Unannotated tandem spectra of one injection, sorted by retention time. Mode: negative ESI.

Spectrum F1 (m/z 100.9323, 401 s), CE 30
71.1093 11
75.6377 11
100.9323 999

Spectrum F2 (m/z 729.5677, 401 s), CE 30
110.1180 59
117.0575 59
217.9049 99
217.9247 84
281.2485 999
282.2510 604
309.2808 110
310.2843 107
729.5663 380

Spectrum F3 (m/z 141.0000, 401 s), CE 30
76.2738 870
97.4654 953
103.5259 999

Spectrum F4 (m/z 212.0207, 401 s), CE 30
92.0493 307
136.0426 227
141.0004 340
146.0965 406
148.1122 999
156.0116 228

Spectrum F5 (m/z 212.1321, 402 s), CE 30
92.0493 263
134.0269 53
136.0428 188
141.0004 290
146.0965 423
148.1121 999
156.0113 173

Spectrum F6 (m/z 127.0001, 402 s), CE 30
91.6422 999

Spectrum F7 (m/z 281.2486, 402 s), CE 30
212.6071 103
281.2486 999

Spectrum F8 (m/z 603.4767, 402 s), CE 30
265.8203 846
379.8072 999
383.6826 977
500.5810 930

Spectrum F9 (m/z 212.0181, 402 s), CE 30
92.0493 300
136.0426 181
141.0004 293
146.0964 460
148.1121 999
156.0115 219

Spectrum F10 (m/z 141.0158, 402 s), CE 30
76.5134 627
90.4945 577
123.1615 602
141.0197 999

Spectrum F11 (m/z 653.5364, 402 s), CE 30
95.1008 744
162.0788 998
228.9281 915
230.2526 999
293.9201 908

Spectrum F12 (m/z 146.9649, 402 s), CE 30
70.9859 909
74.1036 999
106.9175 989

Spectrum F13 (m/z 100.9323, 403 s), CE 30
83.9295 9
100.9323 999

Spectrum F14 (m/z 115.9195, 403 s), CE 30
89.0131 611
99.9248 203
115.9195 999

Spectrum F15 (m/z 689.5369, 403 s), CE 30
71.9566 884
152.9071 999
154.0132 872
226.1421 905
387.1440 943
403.9050 927
597.2104 849
632.0882 848
647.9951 913

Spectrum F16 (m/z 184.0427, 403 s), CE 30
76.9687 46
94.9791 21
140.1053 11
157.0511 23
166.0320 131
166.8934 9
182.0274 17
184.0427 999

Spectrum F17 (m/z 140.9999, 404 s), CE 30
89.5482 824
90.5332 854
98.9541 837
117.3766 881
125.2476 999

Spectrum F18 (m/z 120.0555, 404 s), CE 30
115.2568 57
120.0554 999

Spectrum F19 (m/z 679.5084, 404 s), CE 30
116.0864 757
304.2237 999
304.2574 986
609.5855 885

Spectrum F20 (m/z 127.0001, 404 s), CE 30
85.0114 999
87.1480 956
91.8243 948

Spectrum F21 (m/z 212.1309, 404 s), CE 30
92.0493 287
136.0427 210
141.0004 295
146.0965 439
148.1121 999
156.0113 206

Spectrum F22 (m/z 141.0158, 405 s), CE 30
141.0188 988
141.0450 999

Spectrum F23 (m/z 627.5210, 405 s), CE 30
278.9013 297
298.3326 301
308.6900 310
627.5236 999

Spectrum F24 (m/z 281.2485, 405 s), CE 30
116.9714 5
281.2486 999

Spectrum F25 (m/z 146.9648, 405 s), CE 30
78.0465 924
86.3273 999
104.1728 725
127.7450 926
132.7222 759

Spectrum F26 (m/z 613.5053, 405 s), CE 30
112.0281 121
118.1597 104
345.2683 117
480.3002 186
481.2985 999
510.0216 112
561.6201 108

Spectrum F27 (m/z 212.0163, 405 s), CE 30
92.0493 286
134.0271 56
136.0425 178
141.0004 291
146.0964 403
148.1121 999
156.0112 187

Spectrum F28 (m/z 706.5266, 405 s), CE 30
176.9855 164
362.3288 212
466.2124 165
478.1660 190
628.5236 835
646.5349 999

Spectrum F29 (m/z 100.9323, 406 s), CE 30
99.9246 729
100.9323 999

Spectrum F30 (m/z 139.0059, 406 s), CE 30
80.6222 23
81.0154 22
96.9588 999
139.0057 332

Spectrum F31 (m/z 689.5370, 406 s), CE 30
147.1735 699
154.6428 627
219.4005 999
358.5052 599
359.9063 605
547.3721 637

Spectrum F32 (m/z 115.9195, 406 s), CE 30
70.1016 107
89.0133 830
99.9249 151
115.9192 999

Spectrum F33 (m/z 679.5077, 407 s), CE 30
125.0302 657
202.0256 799
304.2622 999
612.4906 919

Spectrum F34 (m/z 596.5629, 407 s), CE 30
94.0452 409
118.2091 423
171.3431 493
197.3453 460
220.6814 999

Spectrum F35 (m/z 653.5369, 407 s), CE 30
175.0843 141
304.2346 286
336.3295 220
593.5708 999

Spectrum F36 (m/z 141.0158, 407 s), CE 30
100.8947 941
120.4185 999

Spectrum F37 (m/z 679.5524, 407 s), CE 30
153.0673 204
186.8225 205
433.3418 190
468.9737 248
619.5861 999

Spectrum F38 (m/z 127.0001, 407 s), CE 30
79.8405 947
109.6250 999

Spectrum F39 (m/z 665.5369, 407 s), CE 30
113.9229 563
174.1528 586
201.8509 544
207.9279 548
238.7808 544
304.2481 999
424.4049 588
441.5108 612

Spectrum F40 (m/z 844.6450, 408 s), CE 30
89.0231 62
101.0223 56
150.0271 36
281.2487 62
334.2812 35
339.3252 130
646.6124 67
778.5731 44
808.6724 242
844.6464 999

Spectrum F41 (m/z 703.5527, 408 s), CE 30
72.6816 885
119.0954 968
403.0270 999

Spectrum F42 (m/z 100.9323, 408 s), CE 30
99.9246 737
100.9323 999

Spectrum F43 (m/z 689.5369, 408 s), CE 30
269.1082 713
304.2333 946
307.9722 999
502.2958 737

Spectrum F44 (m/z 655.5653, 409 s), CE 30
70.9256 100
287.2441 101
304.2637 158
463.2753 205
505.3206 129
595.5774 999

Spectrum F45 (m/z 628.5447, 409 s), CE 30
239.0745 226
391.2112 230
398.1231 228
461.8662 240
464.3137 999
565.4179 270

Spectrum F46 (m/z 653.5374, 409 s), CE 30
237.2224 72
293.2854 70
294.2885 57
310.3122 54
336.3272 223
337.3306 247
545.5505 51
563.5604 71
592.5678 53
593.5714 999

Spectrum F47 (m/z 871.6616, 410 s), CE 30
78.9578 472
89.9397 37
168.0420 432
209.9486 41
319.8269 46
379.3877 37
648.6196 42
797.6548 999
811.6710 179

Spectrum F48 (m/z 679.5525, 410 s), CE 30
217.9242 79
237.2245 35
238.2245 55
313.1600 38
362.3426 142
363.3462 250
391.3820 42
427.1223 33
589.5757 55
619.5873 999

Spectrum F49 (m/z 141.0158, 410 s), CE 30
83.3410 670
101.8196 510
106.5851 532
107.8747 541
127.5728 610
141.0193 999

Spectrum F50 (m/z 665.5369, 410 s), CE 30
143.0046 84
159.0277 84
202.0597 93
245.8114 89
304.2365 140
363.3445 152
619.5881 999

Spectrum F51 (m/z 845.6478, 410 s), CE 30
78.9576 144
90.9499 58
125.0079 61
168.0423 122
268.7289 66
771.6334 284
785.6589 143
809.6688 112
845.6466 999

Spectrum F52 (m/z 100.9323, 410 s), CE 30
72.0442 9
97.8955 9
100.9323 999

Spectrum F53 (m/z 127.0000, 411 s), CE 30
70.7592 999
80.1499 887
120.6576 956

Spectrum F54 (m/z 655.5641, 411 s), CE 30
304.2559 434
463.2756 214
595.5749 999
629.5053 210

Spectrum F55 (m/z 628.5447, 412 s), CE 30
295.0305 678
304.2355 999
403.3571 596
454.4525 549
464.3187 671
620.9469 611
628.5447 757

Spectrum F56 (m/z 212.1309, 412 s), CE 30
92.0493 284
134.0270 52
136.0427 212
141.0004 300
146.0965 438
148.1121 999
156.0112 203

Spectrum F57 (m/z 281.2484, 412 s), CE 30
116.9710 6
281.2485 999

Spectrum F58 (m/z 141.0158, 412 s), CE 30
70.0333 451
71.0357 421
98.9551 469
106.1337 442
112.8516 504
119.9404 451
122.0658 445
131.1511 506
136.9415 523
141.0192 999

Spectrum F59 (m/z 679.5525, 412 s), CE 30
235.0263 70
237.2217 74
304.2637 77
362.3418 140
363.3440 331
589.5776 93
619.5913 999
620.4454 70

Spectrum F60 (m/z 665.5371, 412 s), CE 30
77.4816 180
89.8799 144
131.0681 156
161.4618 155
212.7223 149
217.5173 282
217.5381 278
619.5852 999

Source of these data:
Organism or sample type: Homo sapiens
Mass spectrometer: Thermo Q Exactive HF hybrid Orbitrap
Sample: method: reversed phase C18, negative mode; material: iPSC-derived cardiomyocytes; time: 12 days; mass range: lowmz; genotype: HADHA mutant; treatment: fatty acid supplementation
Data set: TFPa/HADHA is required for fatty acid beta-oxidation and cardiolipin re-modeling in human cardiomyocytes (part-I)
